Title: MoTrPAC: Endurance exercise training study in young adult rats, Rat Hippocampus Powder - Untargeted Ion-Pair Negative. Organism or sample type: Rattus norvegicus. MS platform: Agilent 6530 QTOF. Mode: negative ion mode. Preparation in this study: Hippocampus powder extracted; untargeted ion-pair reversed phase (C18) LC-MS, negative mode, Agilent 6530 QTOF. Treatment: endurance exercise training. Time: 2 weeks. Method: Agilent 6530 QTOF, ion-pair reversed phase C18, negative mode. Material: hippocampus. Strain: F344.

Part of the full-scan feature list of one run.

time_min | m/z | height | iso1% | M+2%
14.57 | 1179.027 | 1.1e3 | - | -
14.57 | 648.305 | 1.1e3 | - | -
14.59 | 397.143 | 3.6e3 | - | -
14.59 | 570.322 | 2.1e3 | - | -
14.59 | 982.008 | 2.0e3 | - | -
14.59 | 567.094 | 1.6e3 | - | -
14.59 | 1120.034 | 1.4e3 | - | -
14.59 | 1155.168 | 1.3e3 | - | -
14.59 | 558.284 | 1.3e3 | - | -
14.59 | 497.303 | 1.3e3 | - | -
14.59 | 1162.012 | 1.3e3 | - | -
14.59 | 485.273 | 1.2e3 | - | -
14.59 | 475.322 | 1.2e3 | - | -
14.59 | 1036.018 | 1.2e3 | - | -
14.61 | 489.360 | 1.7e3 | - | -
14.61 | 1096.039 | 1.1e3 | - | -
14.61 | 565.332 | 1.1e3 | - | -
14.61 | 978.018 | 1.0e3 | - | -
14.61 | 1005.031 | 9.9e2 | - | -
14.61 | 1165.043 | 9.7e2 | - | -
14.61 | 115.919 | 9.7e2 | - | -
14.61 | 1097.021 | 9.5e2 | - | -
14.61 | 1077.003 | 9.2e2 | - | -
14.62 | 227.201 | 3.2e3 | - | -
14.62 | 1188.025 | 1.6e3 | - | -
14.62 | 497.297 | 1.5e3 | - | -
14.62 | 495.324 | 1.5e3 | - | -
14.64 | 900.056 | 3.6e3 | - | -
14.64 | 745.470 | 3.1e3 | 59 | -
14.64 | 1075.975 | 2.7e3 | - | -
14.64 | 767.447 | 2.1e3 | - | -
14.64 | 586.328 | 2.1e3 | - | -
14.64 | 1170.036 | 1.3e3 | - | -
14.64 | 1062.031 | 1.2e3 | - | -
14.64 | 505.346 | 1.2e3 | - | -
14.64 | 560.152 | 1.2e3 | - | -
14.64 | 1071.216 | 1.2e3 | - | -
14.64 | 1122.042 | 1.2e3 | - | -
14.64 | 1106.038 | 1.2e3 | - | -
14.64 | 1068.039 | 1.1e3 | - | -
14.64 | 1056.032 | 1.1e3 | - | -
14.64 | 1188.050 | 1.0e3 | - | -
14.64 | 1183.037 | 1.0e3 | - | -
14.64 | 1065.022 | 9.8e2 | - | -
14.64 | 1123.024 | 9.6e2 | - | -
14.64 | 1125.399 | 9.4e2 | - | -
14.66 | 1038.424 | 3.3e3 | 62 | -
14.66 | 1123.402 | 2.9e3 | - | -
14.66 | 557.428 | 2.7e3 | 51 | -
14.66 | 880.444 | 2.6e3 | 57 | 27
14.66 | 667.625 | 2.1e3 | - | -
14.66 | 478.150 | 1.9e3 | - | -
14.66 | 398.148 | 1.8e3 | - | -
14.66 | 1040.035 | 1.4e3 | - | -
14.66 | 498.299 | 1.4e3 | - | -
14.66 | 1064.460 | 1.3e3 | - | -
14.66 | 1112.036 | 1.2e3 | - | -
14.66 | 984.999 | 1.2e3 | - | -
14.66 | 1140.046 | 1.2e3 | - | -
14.66 | 1052.033 | 1.1e3 | - | -
14.66 | 1086.037 | 1.1e3 | 75 | -
14.66 | 557.176 | 1.1e3 | - | -
14.66 | 1191.045 | 1.0e3 | 105 | -
14.66 | 1117.035 | 9.9e2 | - | -
14.66 | 1125.039 | 9.7e2 | - | -
14.66 | 1004.017 | 9.6e2 | - | -
14.66 | 1169.032 | 9.5e2 | - | -
14.66 | 584.348 | 9.4e2 | - | -
14.66 | 563.128 | 9.3e2 | - | -
14.67 | 981.020 | 4.2e3 | - | -
14.67 | 646.329 | 3.1e3 | 42 | -
14.67 | 902.423 | 3.0e3 | 52 | -
14.67 | 824.553 | 2.5e3 | 46 | -
14.67 | 924.407 | 2.5e3 | - | -
14.67 | 567.105 | 2.3e3 | 34 | -
14.67 | 475.175 | 2.2e3 | 32 | -
14.67 | 489.365 | 2.1e3 | 39 | -
14.67 | 901.263 | 1.6e3 | - | -
14.67 | 506.204 | 1.4e3 | - | -
14.67 | 882.616 | 1.2e3 | - | -
14.67 | 1092.036 | 1.2e3 | - | -
14.67 | 993.005 | 1.2e3 | - | -
14.67 | 1009.383 | 1.1e3 | - | -
14.67 | 1158.047 | 1.1e3 | - | -
14.67 | 1034.020 | 1.1e3 | - | -
14.67 | 323.169 | 9.9e2 | - | -
14.67 | 979.486 | 9.7e2 | - | -
14.69 | 481.256 | 3.2e3 | - | -
14.69 | 734.413 | 2.8e3 | 56 | -
14.69 | 353.201 | 1.8e3 | - | -
14.69 | 907.015 | 1.2e3 | 80 | -
14.71 | 728.265 | 2.2e3 | 68 | -
14.71 | 526.316 | 1.7e3 | - | -
14.71 | 587.332 | 1.3e3 | - | -
14.71 | 933.507 | 1.2e3 | - | -
14.71 | 1166.697 | 1.1e3 | - | -
14.71 | 868.272 | 1.1e3 | - | -
14.71 | 441.253 | 1.1e3 | - | -
14.71 | 1190.041 | 1.1e3 | - | -
14.71 | 1094.019 | 1.1e3 | - | -
